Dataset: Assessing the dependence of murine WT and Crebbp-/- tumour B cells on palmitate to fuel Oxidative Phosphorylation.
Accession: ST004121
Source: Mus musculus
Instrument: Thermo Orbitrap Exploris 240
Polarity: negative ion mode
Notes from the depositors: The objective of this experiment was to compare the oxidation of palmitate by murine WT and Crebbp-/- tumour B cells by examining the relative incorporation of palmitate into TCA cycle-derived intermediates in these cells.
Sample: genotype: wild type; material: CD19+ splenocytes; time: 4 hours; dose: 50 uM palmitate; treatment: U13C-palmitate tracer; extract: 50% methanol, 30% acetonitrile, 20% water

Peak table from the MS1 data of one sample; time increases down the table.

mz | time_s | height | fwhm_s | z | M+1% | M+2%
328.925 | 1152 | 1.7e5 | 178 | - | - | -
74.025 | 1152 | 1.2e5 | 97 | - | - | -
314.886 | 1152 | 1.0e5 | 188 | - | - | -
204.913 | 1152 | 6.0e4 | 36 | - | - | -
154.947 | 1153 | 2.8e5 | 27 | - | - | -
473.283 | 1153 | 1.2e5 | 19 | 1 | 32 | -
294.904 | 1153 | 5.1e4 | 24 | - | - | -
371.966 | 1153 | 4.3e4 | 112 | - | - | -
165.021 | 1154 | 2.3e5 | 20 | 1 | 11 | -
228.932 | 1154 | 1.8e5 | 36 | - | - | -
190.016 | 1154 | 7.2e4 | 19 | - | - | -
281.151 | 1154 | 5.6e4 | 18 | - | - | -
169.060 | 1154 | 4.9e4 | 24 | - | - | -
417.975 | 1154 | 3.9e4 | 21 | - | - | -
312.011 | 1155 | 2.0e5 | 39 | 1 | 8 | -
444.199 | 1155 | 9.2e4 | 44 | - | - | -
308.057 | 1155 | 6.5e4 | 26 | - | - | -
141.029 | 1155 | 6.4e4 | 11 | - | - | -
141.021 | 1155 | 4.3e4 | 23 | - | - | -
232.925 | 1156 | 2.2e5 | 29 | - | - | -
162.960 | 1156 | 1.9e5 | 21 | - | - | -
272.019 | 1156 | 1.5e5 | 42 | - | - | -
174.955 | 1156 | 9.9e4 | 27 | - | - | -
292.192 | 1156 | 6.9e4 | 20 | - | - | -
336.327 | 1156 | 5.7e4 | 13 | - | - | -
355.187 | 1156 | 4.0e4 | 12 | - | - | -
235.121 | 1157 | 3.0e5 | 18 | 1 | 16 | -
221.155 | 1157 | 1.9e5 | 18 | 1 | 14 | -
173.957 | 1157 | 1.5e5 | 28 | 1 | 19 | -
377.983 | 1157 | 8.6e4 | 26 | - | - | -
111.000 | 1157 | 6.1e4 | 17 | - | - | -
226.181 | 1157 | 6.0e4 | 12 | - | - | -
90.010 | 1157 | 5.5e4 | 11 | - | - | -
286.014 | 1157 | 4.2e4 | 25 | - | - | -
392.863 | 1157 | 3.8e4 | 29 | - | - | -
155.947 | 1157 | 3.7e4 | 24 | - | - | -
206.155 | 1157 | 3.6e4 | 13 | - | - | -
200.119 | 1158 | 6.9e5 | 63 | - | - | -
189.132 | 1158 | 1.3e5 | 14 | - | - | -
155.044 | 1158 | 6.9e4 | 19 | - | - | -
361.260 | 1158 | 5.9e4 | 12 | - | - | -
133.066 | 1158 | 3.7e4 | 16 | - | - | -
149.108 | 1159 | 6.7e5 | 35 | - | - | -
73.030 | 1159 | 4.2e5 | 41 | 1 | 4 | -
290.029 | 1159 | 1.3e5 | 45 | - | - | -
206.163 | 1159 | 6.9e4 | 19 | - | - | -
235.170 | 1159 | 4.9e4 | 38 | - | - | -
188.939 | 1160 | 1.0e5 | 43 | - | - | -
118.918 | 1160 | 3.8e4 | 58 | - | - | -
194.940 | 1162 | 6.1e4 | 37 | - | - | -
106.041 | 1163 | 2.1e5 | 4 | - | - | -
83.025 | 1163 | 9.4e4 | 4 | - | - | -
91.030 | 1163 | 4.5e4 | 16 | - | - | -
107.036 | 1163 | 4.4e4 | 13 | - | - | -
235.954 | 1165 | 8.7e4 | 34 | - | - | -
313.931 | 1169 | 4.3e4 | 28 | - | - | -
165.058 | 1170 | 8.4e4 | 38 | - | - | -
162.960 | 1172 | 9.7e4 | 20 | - | - | -
165.058 | 1177 | 8.5e4 | 11 | - | - | -
398.873 | 1179 | 4.2e4 | 38 | - | - | -
165.058 | 1185 | 8.3e4 | 4 | - | - | -
80.965 | 1186 | 6.7e5 | 9 | - | - | -
116.035 | 1186 | 3.5e4 | 12 | - | - | -
176.010 | 1188 | 1.4e5 | 72 | - | - | -
106.041 | 1190 | 1.5e5 | 5 | - | - | -
126.905 | 1192 | 9.1e4 | 46 | - | - | -
76.988 | 1193 | 6.3e4 | 4 | - | - | -
272.883 | 1194 | 9.4e4 | 90 | - | - | -
149.108 | 1195 | 7.1e5 | 15 | - | - | -
335.902 | 1198 | 4.5e4 | 105 | - | - | -
73.030 | 1199 | 4.4e5 | 41 | - | - | -
165.058 | 1199 | 9.5e4 | 14 | - | - | -
167.054 | 1200 | 3.6e4 | 12 | - | - | -
358.880 | 1200 | 6.8e4 | 95 | - | - | -
106.041 | 1208 | 1.1e5 | 6 | - | - | -
277.931 | 1209 | 5.5e4 | 123 | - | - | -
379.909 | 1209 | 4.2e4 | 75 | - | - | -
336.898 | 1211 | 1.5e5 | 133 | 1 | 28 | 19
165.058 | 1213 | 9.5e4 | 14 | - | - | -
259.921 | 1219 | 3.6e4 | 136 | - | - | -
80.965 | 1223 | 6.6e5 | 8 | - | - | -
257.925 | 1223 | 5.7e4 | 102 | - | - | -
80.965 | 1231 | 6.5e5 | 6 | - | - | -
106.041 | 1232 | 1.6e5 | 4 | - | - | -
166.057 | 1232 | 6.6e4 | 10 | - | - | -
241.965 | 1233 | 3.8e4 | 59 | - | - | -
165.058 | 1234 | 9.7e4 | 23 | - | - | -
380.905 | 1236 | 6.6e4 | 108 | - | - | -
302.928 | 1236 | 5.1e4 | 85 | - | - | -
278.928 | 1236 | 3.9e4 | 97 | - | - | -
200.119 | 1237 | 6.6e5 | 58 | - | - | -
106.041 | 1239 | 2.2e5 | 4 | - | - | -
440.872 | 1239 | 4.5e4 | 102 | - | - | -
80.965 | 1243 | 6.4e5 | 7 | - | - | -
242.961 | 1245 | 5.6e4 | 116 | - | - | -
164.984 | 1249 | 5.2e4 | 101 | - | - | -
166.059 | 1250 | 3.6e4 | 61 | - | - | -
73.030 | 1252 | 4.8e5 | 50 | - | - | -
82.041 | 1253 | 3.5e4 | 43 | - | - | -
299.913 | 1255 | 3.5e4 | 100 | - | - | -
80.965 | 1256 | 6.7e5 | 18 | - | - | -
165.058 | 1257 | 1.1e5 | 31 | - | - | -
106.041 | 1260 | 1.2e5 | 15 | - | - | -
73.030 | 1261 | 4.5e5 | 9 | - | - | -
169.098 | 1262 | 6.5e5 | 99 | - | - | -
169.098 | 1272 | 7.2e5 | 11 | - | - | -
79.957 | 1272 | 7.0e4 | 215 | - | - | -
76.988 | 1274 | 3.8e4 | 15 | - | - | -
313.286 | 1275 | 6.7e4 | 23 | - | - | -
80.965 | 1277 | 6.7e5 | 8 | - | - | -
169.098 | 1281 | 7.4e5 | 8 | - | - | -
149.108 | 1284 | 7.4e5 | 10 | - | - | -
169.098 | 1288 | 7.3e5 | 10 | - | - | -
165.058 | 1288 | 9.6e4 | 12 | - | - | -
106.041 | 1290 | 1.3e5 | 6 | - | - | -
81.047 | 1290 | 3.8e4 | 14 | - | - | -
80.965 | 1292 | 6.9e5 | 13 | - | - | -
76.988 | 1292 | 6.0e4 | 7 | - | - | -
165.058 | 1296 | 9.3e4 | 7 | - | - | -
169.098 | 1299 | 7.4e5 | 7 | - | - | -
166.050 | 1299 | 3.8e4 | 138 | - | - | -
80.965 | 1300 | 6.7e5 | 7 | - | - | -
165.058 | 1300 | 9.3e4 | 7 | - | - | -
169.098 | 1302 | 7.4e5 | 27 | - | - | -
149.108 | 1302 | 6.9e5 | 10 | - | - | -
166.058 | 1312 | 6.0e4 | 27 | - | - | -
149.108 | 1313 | 6.9e5 | 27 | - | - | -
165.058 | 1313 | 9.7e4 | 17 | - | - | -
73.030 | 1320 | 4.6e5 | 66 | - | - | -
80.965 | 1324 | 6.5e5 | 4 | - | - | -
80.965 | 1328 | 6.6e5 | 4 | - | - | -
80.965 | 1331 | 6.7e5 | 10 | - | - | -
106.041 | 1333 | 1.3e5 | 10 | - | - | -
149.108 | 1334 | 6.6e5 | 9 | - | - | -
165.058 | 1334 | 1.1e5 | 9 | - | - | -
169.098 | 1337 | 7.2e5 | 6 | - | - | -
149.108 | 1340 | 6.3e5 | 6 | - | - | -
169.098 | 1341 | 6.9e5 | 5 | - | - | -
80.965 | 1342 | 7.1e5 | 7 | - | - | -
166.050 | 1345 | 3.9e4 | 47 | - | - | -
149.108 | 1346 | 6.6e5 | 16 | - | - | -
106.041 | 1349 | 1.5e5 | 6 | - | - | -
165.058 | 1359 | 1.0e5 | 22 | - | - | -
80.965 | 1362 | 7.1e5 | 28 | - | - | -
169.098 | 1363 | 7.0e5 | 4 | - | - | -
165.058 | 1366 | 1.0e5 | 6 | - | - | -
149.108 | 1367 | 6.4e5 | 17 | - | - | -
106.041 | 1368 | 2.8e5 | 6 | - | - | -
83.025 | 1368 | 9.6e4 | 7 | - | - | -
165.058 | 1370 | 9.5e4 | 7 | - | - | -
80.965 | 1375 | 6.9e5 | 6 | - | - | -
73.030 | 1375 | 4.6e5 | 47 | - | - | -
106.041 | 1376 | 1.9e5 | 4 | - | - | -
